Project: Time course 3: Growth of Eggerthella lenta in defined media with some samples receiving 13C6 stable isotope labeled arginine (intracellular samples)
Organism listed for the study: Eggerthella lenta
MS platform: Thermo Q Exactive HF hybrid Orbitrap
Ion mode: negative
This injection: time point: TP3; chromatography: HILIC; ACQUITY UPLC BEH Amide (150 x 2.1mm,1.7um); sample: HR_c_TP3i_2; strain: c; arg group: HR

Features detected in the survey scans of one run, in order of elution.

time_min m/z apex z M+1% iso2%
8.77 178.1019 5.1e4 - - -
8.77 137.0963 4.0e4 - - -
8.77 90.3065 3.6e4 - - -
8.77 232.0000 2.8e4 - - -
8.77 138.1036 2.7e4 - - -
8.77 238.0874 2.5e4 - - -
8.77 279.0306 2.4e4 - - -
8.77 90.9994 2.2e4 - - -
8.77 503.1661 2.0e4 - - -
8.77 277.0823 1.9e4 - - -
8.77 245.1085 1.6e4 - - -
8.77 226.1139 1.5e4 - - -
8.77 218.0304 1.5e4 - - -
8.77 776.3689 1.5e4 - - -
8.77 361.0227 1.3e4 - - -
8.78 216.0852 1.5e5 - - -
8.78 92.0071 8.7e4 - - -
8.78 218.0823 6.2e4 - - -
8.78 263.0311 5.4e4 - - -
8.78 238.0673 4.8e4 - - -
8.78 270.2227 4.0e4 - - -
8.78 175.9247 3.5e4 - - -
8.78 585.3015 2.5e4 - - -
8.78 265.1250 2.5e4 - - -
8.78 399.1805 2.3e4 - - -
8.78 481.1837 2.1e4 - - -
8.78 123.0088 1.8e4 - - -
8.78 513.1209 1.7e4 - - -
8.78 355.0281 1.6e4 - - -
8.78 236.0408 1.4e4 - - -
8.78 60.7765 1.4e4 - - -
8.78 165.0191 1.4e4 - - -
8.78 278.0393 1.3e4 - - -
8.80 265.0863 1.3e5 - - -
8.80 135.0299 9.2e4 - - -
8.80 300.0674 7.2e4 - - -
8.80 451.1944 3.9e4 - - -
8.80 451.1211 2.5e4 - - -
8.80 165.0405 2.5e4 - - -
8.80 460.1458 1.8e4 - - -
8.80 264.0830 1.6e4 - - -
8.80 391.8715 1.4e4 - - -
8.81 522.2253 9.9e4 - - -
8.81 202.9290 5.2e4 - - -
8.81 247.0926 2.6e4 - - -
8.81 147.9269 2.5e4 - - -
8.81 242.0760 2.0e4 - - -
8.81 359.0193 1.5e4 - - -
8.81 187.8889 1.3e4 - - -
8.81 143.0543 1.3e4 - - -
8.82 130.0509 1.3e5 - - -
8.82 248.9219 1.2e5 1 11 -
8.82 326.0389 6.7e4 - - -
8.82 316.0836 6.6e4 - - -
8.82 119.9075 2.1e4 - - -
8.82 231.9420 1.9e4 - - -
8.82 85.0044 1.4e4 - - -
8.82 333.0740 1.3e4 - - -
8.83 129.9757 9.9e4 - - -
8.83 394.0265 2.9e4 - - -
8.83 189.0130 2.6e4 - - -
8.83 165.8944 2.4e4 - - -
8.83 190.8884 2.1e4 - - -
8.83 384.0710 1.9e4 - - -
8.83 368.0550 1.6e4 - - -
8.83 229.8744 1.4e4 - - -
8.84 177.9031 7.8e4 - - -
8.84 223.9087 6.7e4 - - -
8.84 199.8511 2.4e4 - - -
8.84 172.0228 2.3e4 - - -
8.84 240.8710 1.6e4 - - -
8.84 238.8701 1.4e4 - - -
8.84 100.9532 1.3e4 - - -
8.84 206.9060 1.3e4 - - -
8.84 225.8974 1.3e4 - - -
8.86 115.9443 3.6e4 - - -
8.86 316.9094 1.7e4 - - -
8.86 265.8511 1.7e4 - - -
8.86 178.9033 1.5e4 - - -
8.87 163.8974 7.2e4 - - -
8.87 459.0453 3.1e4 1 21 -
8.87 439.0865 3.0e4 - - -
8.87 192.9001 2.6e4 - - -
8.88 377.0859 1.1e5 1 13 26
8.88 455.1024 8.6e4 1 19 -
8.88 273.8912 5.4e4 - - -
8.88 161.0456 4.1e4 - - -
8.88 341.1092 4.0e4 - - -
8.88 299.9192 4.0e4 - - -
8.88 441.0342 2.4e4 - - -
8.88 303.2140 2.2e4 - - -
8.88 143.9156 1.7e4 - - -
8.88 523.0896 1.7e4 - - -
8.88 231.8700 1.7e4 - - -
8.88 226.9094 1.5e4 - - -
8.88 275.8799 1.3e4 - - -
8.88 237.8712 1.3e4 - - -
8.90 335.8913 3.1e4 - - -
8.90 239.9032 2.0e4 - - -
8.90 116.9317 1.8e4 - - -
8.90 144.9433 1.4e4 - - -
8.91 209.1627 2.0e4 - - -
8.94 148.9702 2.2e4 - - -
8.96 167.9972 2.9e4 - - -
8.97 197.9632 5.4e4 - - -
8.97 134.8651 4.8e4 - - -
8.97 102.9569 3.5e4 - - -
8.97 180.8997 3.4e4 - - -
8.97 140.9175 2.5e4 - - -
8.97 170.8333 1.9e4 - - -
8.97 162.8391 1.7e4 - - -
8.97 219.8456 1.5e4 - - -
8.99 135.8948 2.4e4 - - -
8.99 285.9087 1.9e4 - - -
8.99 275.9061 1.7e4 - - -
8.99 189.8580 1.7e4 - - -
8.99 115.9158 1.3e4 - - -
9.00 134.8947 2.0e5 - - -
9.00 119.9470 7.3e4 - - -
9.00 326.9035 4.4e4 - - -
9.00 184.9159 3.6e4 - - -
9.00 121.9440 2.4e4 - - -
9.00 194.9243 2.2e4 - - -
9.00 328.9039 1.9e4 - - -
9.00 160.8421 1.8e4 - - -
9.00 168.8363 1.7e4 - - -
9.00 169.8340 1.6e4 - - -
9.00 224.9087 1.6e4 - - -
9.00 144.9558 1.5e4 - - -
9.01 129.9758 1.6e5 - - -
9.01 117.9287 1.5e5 - - -
9.01 130.0509 1.3e5 - - -
9.01 132.8679 7.4e4 - - -
9.01 136.8916 6.3e4 - - -
9.01 258.9160 5.8e4 - - -
9.01 248.9606 3.4e4 - - -
9.01 229.9011 3.1e4 - - -
9.01 140.9861 2.8e4 - - -
9.01 187.8611 2.7e4 - - -
9.01 260.9163 1.9e4 - - -
9.01 316.9480 1.8e4 - - -
9.01 267.8481 1.5e4 - - -
9.03 201.9062 6.2e4 1 13 -
9.03 180.9731 3.9e4 - - -
9.03 207.9187 3.8e4 - - -
9.03 100.9261 1.9e4 - - -
9.03 294.8311 1.8e4 - - -
9.04 323.0287 2.5e4 - - -
9.05 324.0323 1.5e4 - - -
9.06 220.1512 3.7e4 - - -
9.06 146.9327 2.3e4 - - -
9.06 115.9264 1.6e4 - - -
9.06 146.9729 1.6e4 - - -
9.08 136.8631 2.4e4 - - -
9.08 116.9064 2.1e4 - - -
9.08 104.9538 1.4e4 - - -
9.08 144.8930 1.3e4 - - -
9.08 167.8367 1.3e4 - - -
9.09 332.8696 2.6e4 - - -
9.09 394.8909 2.5e4 - - -
9.09 243.8995 2.5e4 - - -
9.09 146.9993 2.4e4 - - -
9.09 315.8336 1.6e4 - - -
9.09 115.9161 1.3e4 - - -
9.10 129.9758 1.5e5 - - -
9.10 257.8194 3.4e4 - - -
9.10 159.8868 1.6e4 - - -
9.10 259.8164 1.4e4 - - -
9.10 172.9579 1.4e4 - - -
9.12 130.0509 1.1e5 - - -
9.12 215.8769 5.3e4 - - -
9.12 174.9561 3.6e4 - - -
9.12 255.8223 3.4e4 - - -
9.12 115.9254 1.6e4 - - -
9.12 343.8938 1.3e4 - - -
9.13 350.0489 1.6e5 1 17 8
9.13 372.0309 3.2e4 - - -
9.13 115.9241 3.0e4 - - -
9.14 213.8799 1.5e5 - - -
9.14 212.1335 1.3e4 - - -
9.15 214.8799 4.0e4 - - -
9.15 153.8686 2.7e4 - - -
9.15 147.9630 1.4e4 - - -
9.15 325.8624 1.4e4 - - -
9.15 266.8824 1.4e4 - - -
9.15 197.8900 1.3e4 - - -
9.17 194.9059 1.9e5 - - -
9.17 78.9590 7.7e4 - - -
9.17 181.9473 6.5e4 - - -
9.17 232.9444 4.7e4 - - -
9.17 264.8820 3.6e4 - - -
9.17 115.8983 3.0e4 - - -
9.17 132.0302 2.5e4 - - -
9.17 155.8656 1.9e4 - - -
9.17 112.9642 1.7e4 - - -
9.17 236.8875 1.6e4 - - -
9.17 179.1246 1.6e4 - - -
9.17 281.8723 1.6e4 - - -
9.17 301.9063 1.3e4 - - -
9.18 164.9570 1.5e5 - - -
9.18 161.9137 4.6e4 - - -
9.18 316.8535 3.2e4 - - -
9.18 284.9160 3.2e4 - - -
9.18 352.9035 1.5e4 - - -
9.19 96.9600 1.7e5 - - -
9.19 229.9373 1.4e5 - - -
9.19 296.8201 9.5e4 - - -
9.19 216.8538 5.7e4 - - -
9.19 188.9417 5.3e4 - - -
9.19 532.8412 5.0e4 - - -
9.19 185.9476 2.1e4 - - -
9.20 728.7957 3.0e4 - - -
9.21 512.8231 1.8e5 - - -
9.21 610.8003 8.4e4 - - -
9.21 392.8491 3.8e4 - - -
9.21 490.8817 2.8e4 - - -
9.21 212.0181 2.2e4 - - -
9.21 207.0512 2.0e4 - - -
9.22 586.8547 1.9e5 - - -
9.22 73.2326 7.6e4 - - -
9.22 374.8382 4.8e4 - - -
9.22 152.0022 4.5e4 - - -
9.22 91.0070 3.2e4 - - -
9.22 62.9639 2.6e4 - - -
9.22 97.7274 2.3e4 - - -
9.24 89.0245 1.9e5 - - -
9.24 73.2313 9.1e4 - - -
9.24 178.9401 9.0e4 - - -
9.24 684.8321 8.1e4 - - -
9.24 392.9048 6.7e4 - - -
9.24 80.9633 5.3e4 - - -
9.24 782.8080 3.5e4 - - -
9.24 117.0216 2.0e4 - - -
9.24 145.0699 1.7e4 - - -
9.24 414.8861 1.7e4 - - -
9.25 158.9253 1.4e5 - - -
9.25 267.0115 4.2e4 - - -
9.25 398.8865 2.2e4 - - -
9.25 144.0454 2.0e4 - - -
9.25 79.9669 1.7e4 - - -
9.25 128.0717 1.4e4 - - -
9.25 97.7257 2.3e4 - - -
9.27 141.0305 2.1e4 - - -
9.28 276.8611 2.0e5 1 14 -
9.28 293.0195 8.9e4 - - -
9.28 414.8462 7.5e4 - - -
9.28 195.9505 6.3e4 - - -
9.28 292.8987 2.5e4 - - -
9.28 391.0444 1.8e4 - - -
9.28 130.0509 1.6e5 - - -
9.28 102.0196 1.6e5 - - -
9.28 194.8936 1.1e5 - - -
9.28 292.9043 7.2e4 - - -
9.28 194.9633 4.7e4 - - -
9.28 176.9268 4.1e4 - - -
9.28 880.7854 2.5e4 - - -
9.28 62.9640 2.3e4 - - -
9.28 128.0615 1.5e4 - - -
9.29 293.0111 6.3e4 - - -
9.29 292.9081 5.6e4 - - -
9.29 96.7013 5.2e4 - - -
9.29 97.2390 5.1e4 - - -
9.29 508.9948 3.8e4 - - -
9.29 195.7154 2.7e4 - - -
9.29 194.1824 2.5e4 - - -
9.29 472.8153 2.3e4 - - -
9.29 496.8636 1.8e4 - - -
9.31 804.7911 2.9e4 - - -
9.34 608.8370 9.4e4 - - -
9.34 706.8137 4.8e4 - - -
9.34 755.8026 1.7e4 - - -
9.34 455.8126 1.6e4 - - -
9.35 357.8356 3.4e4 - - -
9.35 161.0455 3.2e4 - - -
9.35 203.1038 2.8e4 - - -
9.35 446.8208 2.6e4 - - -
9.35 640.7740 2.3e4 - - -
9.35 91.0000 2.3e4 - - -
9.35 490.8815 1.9e4 - - -
9.35 207.0512 1.8e4 - - -
9.35 156.0125 1.8e4 - - -
9.35 439.8176 1.6e4 - - -
9.36 294.8717 2.0e5 1 14 -
9.36 510.8595 2.0e5 - - -
9.36 216.9285 1.6e5 - - -
9.36 198.8933 1.2e5 - - -
9.36 444.8198 1.1e5 - - -
9.36 296.8201 8.6e4 - - -
9.36 335.8746 5.4e4 - - -
9.36 243.8637 3.0e4 - - -
9.36 198.9178 2.8e4 - - -
9.36 334.8799 2.6e4 - - -
9.36 428.8565 2.3e4 - - -
9.36 544.7980 2.1e4 - - -
9.36 254.9136 2.0e4 - - -
9.36 102.9487 1.9e4 - - -
9.36 98.9490 1.9e4 - - -
9.36 148.9187 1.8e4 - - -
9.37 237.8977 1.8e5 - - -
9.37 542.7968 6.7e4 - - -
9.37 91.0064 6.4e4 - - -
9.37 346.8428 3.8e4 - - -
9.37 88.0041 3.7e4 - - -
9.37 276.8521 2.9e4 - - -
9.37 434.8641 2.9e4 - - -
9.37 390.8708 2.5e4 - - -
9.37 362.8754 2.3e4 - - -
9.37 137.0243 2.1e4 - - -
9.37 233.1547 1.7e4 - - -
9.37 186.9338 1.6e4 - - -
9.37 90.9336 1.6e4 - - -
9.37 741.9240 1.6e4 - - -
9.37 118.9266 1.4e4 - - -
9.37 117.0557 1.3e4 - - -
9.38 387.8464 4.8e4 - - -
9.38 179.8844 4.5e4 - - -
9.38 532.8421 4.2e4 - - -
9.38 134.8946 2.6e4 - - -
9.38 414.8868 2.1e4 - - -
9.38 144.0454 2.1e4 - - -
9.38 336.8873 1.8e4 - - -
9.38 117.0424 1.4e4 - - -
9.38 157.9312 1.3e4 - - -
9.39 159.9652 1.5e5 - - -
9.39 210.9625 6.1e4 - - -
9.39 229.9373 5.7e4 - - -
9.39 216.8538 4.4e4 - - -
9.39 161.9136 2.9e4 - - -
9.39 341.0485 2.4e4 - - -
9.39 188.9418 2.1e4 - - -
9.39 105.9893 1.5e4 - - -
9.39 137.0356 1.4e4 - - -
9.40 252.0392 8.6e4 - - -
9.40 233.9301 3.4e4 - - -
9.40 91.0070 2.5e4 - - -
9.40 233.9359 2.5e4 - - -
9.40 145.0506 1.3e4 - - -
9.41 555.2107 1.8e5 - - -
9.41 114.9340 4.2e4 - - -
9.41 133.0142 2.6e4 - - -
9.42 129.0558 9.6e4 - - -
9.42 631.3459 8.2e4 - - -
9.42 91.0196 6.9e4 - - -
9.42 160.0822 6.4e4 - - -
9.42 451.2134 5.7e4 - - -
9.42 117.1048 2.9e4 - - -
9.43 177.1179 2.0e5 - - -
9.43 399.2417 1.8e5 - - -
9.43 719.5210 1.3e5 - - -
9.43 334.1942 5.7e4 - - -
9.43 765.5257 5.4e4 - - -
9.43 183.1128 5.1e4 - - -
9.43 155.0593 4.0e4 - - -
9.43 98.9392 4.0e4 - - -
9.43 93.0459 2.2e4 - - -
9.43 69.2766 1.9e4 - - -
9.44 404.2585 1.7e5 - - -
9.44 247.1120 1.6e5 - - -
9.44 579.3749 1.5e5 - - -
9.44 178.4509 1.4e5 - - -
9.44 179.8019 1.3e5 - - -
9.44 533.3685 1.2e5 - - -
9.44 360.2536 1.2e5 - - -
9.44 584.3907 1.0e5 - - -
9.44 538.3854 9.2e4 - - -
9.44 271.0815 8.8e4 - - -
9.44 276.0980 8.7e4 - - -
9.44 156.0779 5.9e4 - - -
9.44 456.2307 5.1e4 - - -
9.44 132.9234 4.7e4 - - -
9.44 215.1011 4.3e4 - - -
9.44 422.2526 4.3e4 - - -
9.44 161.0946 4.0e4 - - -
9.44 137.0964 4.0e4 - - -
9.44 89.8147 3.9e4 - - -
9.44 381.2388 3.7e4 - - -
9.44 74.0238 3.2e4 - - -
9.44 817.4975 2.6e4 - - -
9.44 119.0727 2.6e4 - - -
9.44 65.0448 1.8e4 - - -
9.45 242.1204 9.2e4 - - -
9.45 174.1016 8.0e4 - - -
9.45 219.1100 4.5e4 - - -
9.45 713.5006 3.1e4 - - -
9.46 118.0510 1.8e5 - - -
9.46 113.0735 5.7e4 - - -
9.46 325.0552 2.2e4 - - -
9.48 135.0299 1.2e5 - - -
9.48 165.0404 8.6e4 - - -
9.48 636.3629 6.4e4 - - -
9.48 735.3436 5.0e4 - - -
9.48 602.3847 2.7e4 - - -
9.48 118.9265 2.5e4 - - -
9.48 187.8887 1.5e4 - - -
9.49 102.0197 1.3e5 - - -
9.49 104.0354 4.9e4 - - -
9.49 132.0302 3.5e4 - - -
9.49 833.3193 2.7e4 - - -
9.49 479.2157 2.0e4 - - -
9.49 212.0199 1.7e4 - - -
